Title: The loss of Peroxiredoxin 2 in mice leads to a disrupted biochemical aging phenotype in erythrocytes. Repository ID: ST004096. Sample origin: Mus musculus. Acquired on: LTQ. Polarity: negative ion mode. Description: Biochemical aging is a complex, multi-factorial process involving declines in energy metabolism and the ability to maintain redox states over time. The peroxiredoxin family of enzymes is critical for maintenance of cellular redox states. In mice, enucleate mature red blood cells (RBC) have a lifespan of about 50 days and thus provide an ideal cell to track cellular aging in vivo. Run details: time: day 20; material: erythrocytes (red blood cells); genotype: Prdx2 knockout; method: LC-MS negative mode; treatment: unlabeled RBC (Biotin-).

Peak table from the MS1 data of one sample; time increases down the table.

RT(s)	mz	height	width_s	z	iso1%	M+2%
49	260.1	3.8e3	3	-	-	-
49	140.1	2.6e3	7	-	-	-
49	111.1	1.9e3	5	-	-	-
49	273.8	1.6e4	3	1	28	27
49	457.1	9.3e3	2	1	18	11
49	311.9	5.8e3	3	1	19	-
49	264.1	3.2e3	3	-	-	-
49	333.1	1.5e3	5	-	-	-
50	175.0	1.1e4	3	-	-	-
50	243.1	3.0e3	5	-	-	-
50	311.3	2.8e3	5	-	-	-
50	242.1	1.5e3	5	-	-	-
50	266.0	1.5e3	3	-	-	-
51	341.0	1.5e3	4	-	-	-
51	351.2	1.5e3	4	-	-	-
52	126.2	1.9e3	10	-	-	-
52	344.4	1.6e3	6	-	-	-
52	360.1	1.4e3	2	-	-	-
52	250.2	1.4e3	5	-	-	-
53	643.2	3.6e3	2	1	25	18
53	288.1	2.1e3	3	-	-	-
53	267.3	1.4e3	2	-	-	-
53	558.1	1.4e3	2	-	-	-
53	144.3	3.7e3	16	-	-	-
55	282.4	2.2e3	11	-	-	-
56	116.2	5.6e3	5	-	-	-
56	536.2	2.3e3	3	1	32	-
57	202.0	2.9e3	2	-	-	-
57	203.0	2.6e3	5	-	-	-
57	543.9	2.5e3	6	1	32	-
57	804.2	1.9e3	3	1	41	-
57	330.6	1.5e3	11	-	-	-
57	267.1	1.4e3	5	-	-	-
57	247.9	9.0e3	2	-	-	-
57	224.1	3.9e3	3	-	-	-
57	543.6	2.7e3	6	1	30	-
57	244.2	1.7e3	3	-	-	-
57	466.6	1.5e3	2	1	47	-
58	487.0	1.7e3	2	-	-	-
58	296.2	1.5e3	5	-	-	-
